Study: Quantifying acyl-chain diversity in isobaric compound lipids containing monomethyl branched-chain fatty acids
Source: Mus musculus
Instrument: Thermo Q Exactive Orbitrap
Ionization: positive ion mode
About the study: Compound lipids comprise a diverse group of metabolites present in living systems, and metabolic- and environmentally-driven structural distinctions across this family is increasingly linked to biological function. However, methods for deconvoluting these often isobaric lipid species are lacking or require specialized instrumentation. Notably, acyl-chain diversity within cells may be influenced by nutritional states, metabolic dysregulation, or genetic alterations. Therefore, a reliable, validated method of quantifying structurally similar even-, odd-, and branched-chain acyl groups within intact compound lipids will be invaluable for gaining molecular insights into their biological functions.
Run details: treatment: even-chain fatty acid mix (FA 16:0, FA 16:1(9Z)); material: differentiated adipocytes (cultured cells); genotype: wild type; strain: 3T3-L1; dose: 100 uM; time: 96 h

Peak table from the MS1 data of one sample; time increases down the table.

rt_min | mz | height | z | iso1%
2.78 | 951.669 | 9.4e5 | 2 | 115
2.78 | 253.140 | 8.6e5 | - | -
2.78 | 1024.715 | 8.5e5 | 2 | 91
2.78 | 757.199 | 8.3e5 | 3 | 115
2.78 | 1017.707 | 8.2e5 | 2 | 134
2.78 | 381.310 | 7.7e5 | - | -
2.78 | 444.316 | 6.8e5 | - | -
2.78 | 558.904 | 6.2e5 | - | -
2.78 | 388.253 | 5.7e5 | - | -
2.78 | 447.292 | 4.9e5 | - | -
2.78 | 241.140 | 4.8e5 | - | -
2.78 | 356.263 | 4.6e5 | - | -
2.78 | 295.211 | 4.6e5 | - | -
2.80 | 638.457 | 2.4e6 | 2 | 83
2.80 | 587.087 | 2.0e6 | - | -
2.80 | 871.614 | 2.0e6 | 2 | 116
2.80 | 640.457 | 1.7e6 | 3 | 95
2.80 | 533.717 | 1.5e6 | 3 | 90
2.80 | 553.065 | 1.4e6 | 3 | 117
2.80 | 900.635 | 1.4e6 | 2 | 95
2.80 | 367.268 | 1.2e6 | - | -
2.80 | 428.321 | 9.0e5 | - | -
2.80 | 519.042 | 8.1e5 | 3 | 117
2.80 | 207.099 | 7.3e5 | - | -
2.80 | 499.695 | 6.7e5 | - | -
2.81 | 281.195 | 5.3e5 | - | -
2.83 | 667.478 | 2.2e6 | 2 | 84
2.83 | 849.601 | 2.1e6 | 2 | 84
2.83 | 606.434 | 2.0e6 | 3 | 91
2.83 | 362.326 | 1.7e6 | 1 | 24
2.83 | 384.295 | 1.5e6 | - | -
2.83 | 616.946 | 1.4e6 | - | -
2.83 | 538.389 | 1.3e6 | 3 | 69
2.83 | 558.071 | 1.2e6 | - | -
2.83 | 659.804 | 1.2e6 | 3 | 92
2.83 | 530.389 | 8.1e5 | - | -
2.83 | 486.363 | 7.9e5 | - | -
2.83 | 929.656 | 7.6e5 | 2 | 134
2.83 | 742.859 | 6.9e5 | - | -
2.83 | 980.689 | 6.7e5 | 2 | 77
2.83 | 727.850 | 6.7e5 | 3 | 91
2.83 | 299.182 | 6.5e5 | - | -
2.83 | 340.269 | 5.0e5 | - | -
2.83 | 285.166 | 4.1e5 | - | -
2.83 | 536.891 | 3.8e5 | - | -
2.84 | 442.337 | 3.4e6 | 1 | 25
2.84 | 696.499 | 2.7e6 | 2 | 88
2.84 | 747.533 | 2.7e6 | 2 | 86
2.84 | 674.481 | 2.5e6 | - | -
2.84 | 798.567 | 2.4e6 | 2 | 86
2.84 | 776.553 | 2.1e6 | - | -
2.84 | 572.415 | 1.8e6 | 3 | 73
2.84 | 387.234 | 1.5e6 | - | -
2.84 | 645.967 | 1.5e6 | - | -
2.84 | 591.759 | 1.4e6 | 3 | 102
2.84 | 878.622 | 1.3e6 | 2 | 90
2.84 | 625.782 | 1.2e6 | 3 | 111
2.84 | 419.260 | 1.2e6 | - | -
2.84 | 425.310 | 8.3e5 | - | -
2.84 | 679.486 | 8.2e5 | - | -
2.84 | 565.913 | 8.2e5 | - | -
2.84 | 588.432 | 7.6e5 | - | -
2.84 | 523.714 | 7.3e5 | 3 | 63
2.84 | 405.245 | 7.2e5 | - | -
2.84 | 504.367 | 6.4e5 | 3 | 70
2.84 | 485.355 | 6.0e5 | - | -
2.84 | 713.510 | 4.8e5 | - | -
2.84 | 386.274 | 4.7e5 | - | -
2.84 | 586.416 | 3.9e5 | - | -
2.86 | 611.106 | 9.3e5 | 3 | 108
2.86 | 694.161 | 9.0e5 | - | -
2.86 | 959.179 | 5.2e5 | - | -
2.87 | 318.300 | 1.9e6 | 1 | 18
2.87 | 623.452 | 1.7e6 | 2 | 56
2.87 | 543.397 | 1.5e6 | 2 | 37
2.87 | 827.588 | 1.5e6 | 2 | 101
2.87 | 343.208 | 9.9e5 | - | -
2.87 | 557.737 | 9.7e5 | - | -
2.87 | 577.084 | 8.8e5 | 3 | 93
2.87 | 645.129 | 8.3e5 | - | -
2.87 | 907.643 | 6.4e5 | 2 | 119
2.87 | 630.788 | 5.9e5 | - | -
2.87 | 483.352 | 5.4e5 | - | -
2.87 | 340.248 | 5.1e5 | - | -
2.87 | 382.279 | 4.0e5 | - | -
2.88 | 558.421 | 3.8e6 | 1 | 30
2.88 | 645.465 | 3.1e6 | 1 | 27
2.88 | 725.520 | 2.5e6 | 2 | 74
2.88 | 304.299 | 2.0e6 | 1 | 20
2.88 | 754.541 | 2.0e6 | 2 | 85
2.88 | 777.056 | 1.8e6 | - | -
2.88 | 805.575 | 1.7e6 | 2 | 85
2.88 | 501.382 | 1.6e6 | - | -
2.88 | 674.988 | 1.5e6 | - | -
2.88 | 293.108 | 1.4e6 | - | -
2.88 | 594.431 | 1.4e6 | 2 | 85
2.88 | 856.609 | 1.1e6 | 2 | 82
2.88 | 565.410 | 1.0e6 | - | -
2.88 | 297.166 | 7.9e5 | - | -
2.88 | 835.098 | 7.6e5 | - | -
